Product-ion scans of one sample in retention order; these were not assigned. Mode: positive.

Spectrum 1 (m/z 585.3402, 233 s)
102.067,104 133.088,136 164.097,109 175.106,76 177.114,303
215.127,999 216.132,357 251.089,79 263.173,75 303.195,95
332.195,98 435.273,81 507.169,77 567.340,122

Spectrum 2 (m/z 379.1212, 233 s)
99.121,164 179.064,101 211.136,218 229.140,189 230.161,166
233.143,117 291.163,105 293.211,115 317.236,110 323.222,137
343.273,81 362.219,97 377.210,126 379.124,999

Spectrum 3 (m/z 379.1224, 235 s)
121.064,90 161.047,88 183.103,136 199.128,64 207.132,105
225.075,29 238.978,31 297.158,108 306.114,77 321.158,24
332.210,31 377.226,77 379.120,999

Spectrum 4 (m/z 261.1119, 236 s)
200.162,92 231.056,113 261.114,999

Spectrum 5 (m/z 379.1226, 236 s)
107.091,999 179.059,584 205.124,714 227.126,597 243.177,649
291.164,493 297.146,688 299.725,519 300.123,247 320.296,584
351.113,493 356.178,376 361.237,376 362.910,636

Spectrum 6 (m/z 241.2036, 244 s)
123.118,254 135.112,134 139.111,138 140.148,149 153.125,200
163.075,142 163.149,291 195.136,193 201.837,69 223.202,233
241.206,999

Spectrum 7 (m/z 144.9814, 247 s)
103.953,107 118.062,104 121.964,127 122.131,48 144.985,999

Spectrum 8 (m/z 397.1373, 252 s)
155.106,314 169.084,377 177.049,326 180.080,451 189.062,491
245.117,999 317.173,348 317.236,377 327.156,428 337.149,400
352.264,308 355.217,331 356.042,326 358.092,303

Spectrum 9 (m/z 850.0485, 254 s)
229.920,60 238.145,51 245.937,50 479.980,61 543.968,53
583.979,49 635.961,48 656.982,51 675.992,61 696.004,62
808.000,999 809.018,243 810.002,55 850.052,687

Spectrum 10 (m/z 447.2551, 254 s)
234.031,238 293.211,203 331.149,138 332.170,112 336.196,118
341.164,144 349.173,144 359.062,147 371.196,170 387.225,150
389.199,170 423.182,144 429.265,147 447.262,999

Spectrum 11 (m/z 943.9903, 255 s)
161.095,161 174.045,294 195.061,158 207.101,158 231.141,155
234.146,253 235.146,174 253.165,168 348.192,183 351.186,215
359.144,224 389.170,180 525.236,158 943.981,999

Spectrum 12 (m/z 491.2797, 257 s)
193.053,846 230.047,735 245.133,707 253.078,818 260.145,818
269.051,569 291.187,638 300.144,638 319.184,999 387.256,569
392.109,777 409.178,901 426.184,887 489.236,930

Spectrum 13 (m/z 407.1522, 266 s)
159.099,148 179.104,148 184.074,89 227.163,126 299.199,74
304.079,100 345.159,168 347.060,140 370.073,122 371.262,68
389.236,92 391.243,105 405.257,146 407.157,999

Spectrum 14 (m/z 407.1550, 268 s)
123.043,210 133.105,244 139.113,229 183.106,272 199.128,277
227.134,167 271.200,134 279.176,244 405.242,186 407.157,999

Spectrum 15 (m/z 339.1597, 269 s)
95.081,95 169.039,47 172.116,137 190.121,137 219.101,153
238.212,134 239.233,124 265.071,50 265.238,29 278.202,71
279.082,82 281.130,140 337.101,366 339.157,999

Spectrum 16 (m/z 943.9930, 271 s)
97.068,349 193.118,336 207.078,319 271.170,378 281.182,247
325.201,238 339.168,353 345.651,285 367.142,225 367.228,217
521.177,361 540.148,234 860.474,234 943.983,999

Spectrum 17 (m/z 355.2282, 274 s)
76.878,555 111.124,999 119.082,646 123.125,626 173.129,585
175.072,484 177.130,807 198.985,484 239.239,414 293.183,404
299.160,373 303.189,454 312.168,454 353.028,333

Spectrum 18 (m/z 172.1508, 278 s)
96.078,171 114.088,149 128.109,999 129.110,740 142.125,385
143.998,160 156.142,250 170.142,96

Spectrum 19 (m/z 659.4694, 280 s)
126.055,52 159.120,59 240.234,56 262.217,104 263.211,30
307.271,120 365.277,999 366.279,177 367.285,40 657.195,30

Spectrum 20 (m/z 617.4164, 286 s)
128.066,39 209.157,44 235.138,40 240.233,53 241.107,39
259.094,39 262.218,100 305.232,52 307.279,69 321.296,39
349.255,41 365.274,999 366.284,185 367.285,43

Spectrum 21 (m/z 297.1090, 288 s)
99.080,521 104.955,157 125.097,514 142.934,407 183.995,378
193.091,357 196.168,450 220.884,78 224.196,300 240.025,93
257.249,999 279.161,421

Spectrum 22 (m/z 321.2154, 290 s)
83.083,192 111.130,42 137.134,200 139.148,277 171.138,999
172.140,492 174.009,135 174.087,88 197.237,392

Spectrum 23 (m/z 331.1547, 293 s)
135.076,41 148.856,36 148.986,999 149.986,71 166.995,158
188.991,59 201.183,56 222.965,46 239.112,70 240.232,36
251.002,41 331.151,593

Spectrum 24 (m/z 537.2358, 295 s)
97.101,64 239.194,207 240.211,82 241.193,59 301.298,60
357.174,83 357.263,861 358.263,108 359.267,75 439.268,575
440.269,380 441.275,118 457.286,222 537.235,999

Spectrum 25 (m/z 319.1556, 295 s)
81.065,59 193.095,67 195.089,54 198.050,46 207.105,124
221.119,46 239.198,999 240.206,187 241.201,39 253.149,40
277.183,143 278.195,62 279.188,72 304.134,64

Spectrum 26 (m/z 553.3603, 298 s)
97.100,999 111.118,465 113.129,147 125.131,254 126.139,101
139.145,109 151.043,94 165.062,250 179.074,349 193.091,258
207.104,595 221.123,374 235.136,243 277.186,233

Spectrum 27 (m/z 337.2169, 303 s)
90.068,360 153.040,243 171.134,999 172.140,174 181.155,166
191.176,150 235.178,235 247.034,142 251.121,109 254.241,299
256.169,162 309.192,457 321.249,275 335.255,251

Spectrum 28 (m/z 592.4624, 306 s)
173.127,39 250.253,170 251.251,48 262.250,49 263.231,51
280.261,220 281.268,39 283.219,45 298.271,182 299.274,48
316.284,999 317.285,315 351.155,80 365.166,52

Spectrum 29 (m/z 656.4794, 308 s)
179.178,36 250.251,36 251.255,41 260.240,39 280.262,292
281.267,49 283.227,48 298.278,116 299.278,43 316.285,999
317.288,174 318.287,40 363.180,93 575.367,96

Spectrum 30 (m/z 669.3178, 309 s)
107.074,202 213.185,199 295.223,216 327.253,458 328.256,205
333.160,253 351.152,199 489.336,999 490.319,250 490.349,376
571.349,985 572.348,452 589.349,194 669.327,957

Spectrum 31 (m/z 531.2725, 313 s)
102.069,65 119.086,999 120.088,116 133.064,136 135.080,87
163.110,57 178.118,57 231.175,61 235.153,66 263.122,61
307.126,57 307.188,68 397.199,143 415.212,61

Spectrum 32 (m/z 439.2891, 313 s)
92.065,83 135.082,349 333.141,81 338.302,79 351.154,739
351.191,73 369.158,131 370.157,81 371.160,71 374.167,295
374.208,113 392.199,145 400.135,69 437.194,999

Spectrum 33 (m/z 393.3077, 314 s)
126.054,639 127.053,260 218.755,118 268.260,955 290.248,999
291.237,335 328.223,223 335.293,565 336.304,515 388.435,180

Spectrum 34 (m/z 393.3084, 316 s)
89.060,51 126.051,87 133.974,15 167.031,63 249.197,44
268.263,139 290.250,146 292.353,15 335.301,240 336.106,12
336.313,27 338.244,43 343.053,15 393.312,999

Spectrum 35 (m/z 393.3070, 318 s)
268.236,341 268.261,333 268.278,439 269.264,303 290.242,999
295.166,265 323.704,144 324.231,242 326.124,129 335.303,886

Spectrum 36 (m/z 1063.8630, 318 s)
268.264,999 269.265,265 371.329,637 372.329,122 741.648,363
742.655,163 743.645,48

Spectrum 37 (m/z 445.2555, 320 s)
133.083,59 151.096,221 195.116,66 254.189,44 297.229,44
305.267,999 306.270,202 307.267,85 340.316,63 349.291,123
351.153,96 365.318,37 379.180,106 443.379,54

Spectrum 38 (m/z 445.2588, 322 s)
133.086,60 151.097,149 305.268,999 306.272,193 351.153,39

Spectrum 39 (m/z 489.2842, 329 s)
107.071,51 133.086,44 177.110,58 195.121,230 239.153,61
349.297,999 350.301,182 351.305,57 367.180,32 393.322,131
394.328,45 407.332,41 410.349,163 429.257,45

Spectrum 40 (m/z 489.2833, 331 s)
89.062,49 133.085,128 155.177,46 177.111,47 195.123,73
239.148,211 243.232,81 287.257,59 349.297,346 393.323,999
394.327,278 395.331,52 410.348,782 411.353,148

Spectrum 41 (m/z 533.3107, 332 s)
89.060,89 133.086,127 177.114,84 239.149,125 243.231,41
283.178,72 393.324,999 394.324,251 437.347,408 438.353,53
454.378,745 455.382,55 456.379,36 473.280,89

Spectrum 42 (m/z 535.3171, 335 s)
117.093,55 133.084,62 177.117,124 239.149,57 243.230,108
283.175,104 363.285,56 393.316,55 437.345,999 438.353,278
439.354,84 454.374,882 455.371,270 459.327,840

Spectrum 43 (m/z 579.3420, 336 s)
89.060,172 133.087,158 177.114,200 217.129,61 243.235,62
265.172,66 327.205,92 437.348,132 481.375,569 482.380,178
498.399,619 499.402,290 500.408,55 503.353,999

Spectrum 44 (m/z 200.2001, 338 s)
163.151,56 200.201,999

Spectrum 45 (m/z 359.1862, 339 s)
148.988,999 169.124,99 203.135,137 228.124,155 255.222,101
286.184,97 357.256,54 359.190,790

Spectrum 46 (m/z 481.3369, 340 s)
95.051,36 133.088,68 177.113,60 199.169,999 200.174,213
341.269,149 421.226,131 422.229,37 481.333,42

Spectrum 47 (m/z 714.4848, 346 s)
115.073,50 171.070,54 177.122,62 183.170,52 195.125,93
233.174,67 272.221,805 272.280,54 273.230,89 363.312,999
364.316,222 365.321,57 443.271,88 517.307,51

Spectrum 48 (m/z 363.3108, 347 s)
89.055,188 133.088,214 169.195,124 177.096,234 195.126,315
196.125,115 227.123,94 257.242,83 262.221,168 282.127,135
363.306,999

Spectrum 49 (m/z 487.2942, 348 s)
89.060,41 133.085,76 177.117,54 239.150,201 407.336,999
408.342,279 409.342,32

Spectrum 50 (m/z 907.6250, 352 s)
296.296,999 297.300,224 399.359,658 400.362,113 421.346,51
907.631,74

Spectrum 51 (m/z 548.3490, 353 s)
89.057,52 125.134,30 133.087,67 151.096,51 177.108,67
189.058,35 195.122,50 407.340,108 408.339,100 451.363,234
452.365,89 468.390,999 469.392,263 470.388,83

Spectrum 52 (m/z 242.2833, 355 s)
181.051,120 242.285,999

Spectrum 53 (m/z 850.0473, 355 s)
299.925,39 317.939,59 431.950,38 451.952,30 543.962,56
563.970,80 675.983,60 808.001,999 809.002,176 850.045,403

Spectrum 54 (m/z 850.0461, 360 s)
319.939,38 320.927,35 339.937,39 431.950,38 451.945,45
543.952,37 563.965,50 655.968,31 675.989,160 808.009,999
809.011,240 850.049,317

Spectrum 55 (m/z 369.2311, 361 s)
85.104,43 107.070,999 109.074,33 187.029,152 268.264,150
289.274,82 290.275,75 327.188,67 369.231,35

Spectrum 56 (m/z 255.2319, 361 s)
109.100,621 111.078,500 114.133,999 121.101,710 181.157,599
185.150,399 199.165,411 201.165,322 213.185,455 219.220,355
220.214,533 228.147,588 237.223,988

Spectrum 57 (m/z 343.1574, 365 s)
105.033,159 106.037,55 163.075,999 164.078,189 165.076,57
209.042,46 233.123,42 240.236,628 241.233,58 281.098,37
300.030,42 341.260,57

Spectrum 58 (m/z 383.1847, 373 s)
89.059,116 91.052,77 107.070,164 191.150,132 197.223,82
281.255,130 285.149,91 306.267,96 345.265,80 349.203,125
355.152,82 359.234,96 361.218,118 383.190,999

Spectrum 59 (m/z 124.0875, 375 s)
106.038,179 124.088,999

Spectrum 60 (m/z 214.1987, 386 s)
101.086,418 112.075,293 114.092,485 115.079,173 128.103,941
142.122,735 156.137,687 171.162,168 182.152,207 187.106,245
196.170,634 210.189,274 212.199,221 214.196,999

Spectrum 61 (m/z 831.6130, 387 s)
324.325,929 325.328,291 326.333,74 346.305,72 369.297,57
391.365,98 427.388,660 428.386,175 429.398,52 449.370,999
450.372,278 451.375,75 751.520,92 752.507,32

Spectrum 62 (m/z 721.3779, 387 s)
89.058,29 163.117,28 172.122,27 221.148,23 316.290,23
326.275,25 373.191,25 601.420,109 602.442,34 603.461,28
617.425,22 621.432,27 641.480,83 721.376,999

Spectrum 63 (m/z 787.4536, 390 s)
325.271,999 326.274,200 405.227,511 406.226,96 707.491,480
708.496,226 709.498,46

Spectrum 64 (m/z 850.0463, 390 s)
319.937,41 359.945,43 369.295,91 449.255,99 471.229,160
472.239,69 655.960,35 675.972,132 751.520,96 752.512,50
807.999,999 809.000,173 810.001,48 850.048,354

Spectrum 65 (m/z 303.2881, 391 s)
81.068,240 95.084,152 96.087,105 107.059,180 108.070,102
211.205,999 285.242,674 286.252,92 287.245,100 301.230,102

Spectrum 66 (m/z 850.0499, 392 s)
133.081,63 227.924,51 283.258,52 299.927,42 369.302,94
449.251,60 471.230,238 563.942,42 675.974,163 752.500,55
807.997,999 809.001,141 847.600,101 850.044,321

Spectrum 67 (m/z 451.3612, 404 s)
89.057,187 117.094,256 133.084,570 161.116,233 177.114,999
193.114,216 213.221,216 214.225,187 239.151,213 277.063,193
283.173,924 369.297,390 435.357,213 435.390,275

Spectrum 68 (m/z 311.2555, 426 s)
98.108,69 209.190,44 251.247,36 257.183,36 265.245,34
278.215,27 293.206,18 309.278,24 311.254,999

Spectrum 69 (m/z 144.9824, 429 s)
98.095,66 103.957,124 118.069,56 121.966,999 123.965,90
131.958,141 144.981,842

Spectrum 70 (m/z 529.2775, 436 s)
133.086,50 141.163,14 151.096,21 163.157,15 177.116,30
239.148,139 240.146,33 299.293,17 409.318,20 449.382,431
450.389,156 451.393,34 511.372,16 529.279,999

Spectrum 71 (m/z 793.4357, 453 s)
133.089,9 177.110,9 309.137,9 343.321,12 673.481,100
674.495,39 675.486,9 692.499,11 693.514,14 713.544,83
714.543,27 715.539,10 736.532,13 793.432,999

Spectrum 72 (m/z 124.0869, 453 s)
109.038,130 124.088,999

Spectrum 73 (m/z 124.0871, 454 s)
104.006,17 124.087,999

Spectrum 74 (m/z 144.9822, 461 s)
103.955,84 120.956,30 121.965,999 131.962,220 144.981,797

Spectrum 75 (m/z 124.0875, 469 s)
115.963,90 124.087,999

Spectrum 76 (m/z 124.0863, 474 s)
123.055,44 123.091,99 123.964,225 124.037,38 124.086,999

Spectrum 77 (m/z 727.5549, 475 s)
133.086,261 233.154,118 283.168,141 313.303,213 327.092,100
357.337,221 365.206,113 397.241,110 485.297,113 661.481,223
724.540,103 724.627,127 725.502,124 727.554,999

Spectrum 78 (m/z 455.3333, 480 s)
139.108,34 181.129,55 197.146,31 210.158,37 213.155,44
249.117,41 269.224,36 281.245,48 421.059,40 439.373,46
452.378,41 453.200,46 453.331,174 455.332,999

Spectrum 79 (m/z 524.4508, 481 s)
97.100,90 133.086,141 157.118,84 175.145,89 178.118,84
195.123,78 283.163,129 367.331,68 389.143,86 441.358,71
507.425,999 508.438,296 522.603,118 524.446,792

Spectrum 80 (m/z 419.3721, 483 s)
89.059,257 90.065,177 125.129,108 133.088,266 177.114,275
195.122,504 222.126,143 248.206,125 255.078,123 275.177,156
285.281,220 313.310,125 314.315,110 419.377,999

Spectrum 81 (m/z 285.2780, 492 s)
85.100,46 110.105,66 139.109,51 167.141,50 170.117,51
173.147,43 173.165,63 187.171,29 201.188,48 204.186,41
213.196,44 240.236,23 279.900,27 285.281,999

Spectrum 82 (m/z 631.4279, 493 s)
89.059,396 111.119,132 133.086,999 177.111,788 210.117,171
221.138,291 276.159,134 283.172,159 333.188,180 341.340,308
377.213,215 385.369,182 421.241,317 631.431,269

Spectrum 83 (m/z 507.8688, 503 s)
133.086,787 134.093,898 137.062,605 166.089,777 177.115,596
207.100,999 243.128,585 373.208,555 477.361,585 481.258,545
489.371,575 493.389,656 505.383,757 506.352,535

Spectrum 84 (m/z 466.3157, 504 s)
89.061,751 157.058,297 175.092,400 177.119,999 183.213,339
194.153,309 229.017,339 277.174,333 288.144,303 298.068,382
327.206,412 341.354,345 349.175,375 401.434,339

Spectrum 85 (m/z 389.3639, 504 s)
113.132,122 149.023,999 150.025,58 167.034,364 168.036,51
279.158,147

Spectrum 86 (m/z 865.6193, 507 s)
209.022,9 221.140,11 239.124,9 250.069,10 311.190,9
331.244,9 473.306,10 473.337,9 475.425,13 477.379,12
495.306,24 848.549,9 862.530,11 865.620,999

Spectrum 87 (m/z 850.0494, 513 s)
179.103,56 235.129,53 295.261,54 319.932,62 431.946,50
451.946,61 468.348,50 533.367,54 543.948,51 607.981,54
675.983,185 807.998,999 809.005,187 850.046,355

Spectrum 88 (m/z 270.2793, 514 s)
119.082,92 230.103,269 244.137,155 251.204,52 270.282,999

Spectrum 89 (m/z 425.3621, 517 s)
166.132,16 173.126,19 188.164,23 189.176,26 205.197,18
218.195,23 226.220,47 227.187,26 251.124,18 295.148,18
324.322,44 367.337,26 423.377,27 425.358,999

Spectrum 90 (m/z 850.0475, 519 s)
127.079,52 175.142,40 206.965,36 272.272,43 341.934,51
411.943,38 472.764,41 543.942,43 675.983,121 807.757,37
807.998,999 809.008,154 847.594,60 850.052,341

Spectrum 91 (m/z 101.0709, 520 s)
100.106,161 101.071,999

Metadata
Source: Homo sapiens
Acquired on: maXis
Study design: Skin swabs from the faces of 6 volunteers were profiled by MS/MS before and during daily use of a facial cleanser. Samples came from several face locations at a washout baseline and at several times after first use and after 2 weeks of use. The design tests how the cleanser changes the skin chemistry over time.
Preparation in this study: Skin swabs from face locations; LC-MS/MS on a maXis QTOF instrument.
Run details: treatment: Colgate facial cleanser; material: facial skin swab; time: day 14, 0 hours after use
Data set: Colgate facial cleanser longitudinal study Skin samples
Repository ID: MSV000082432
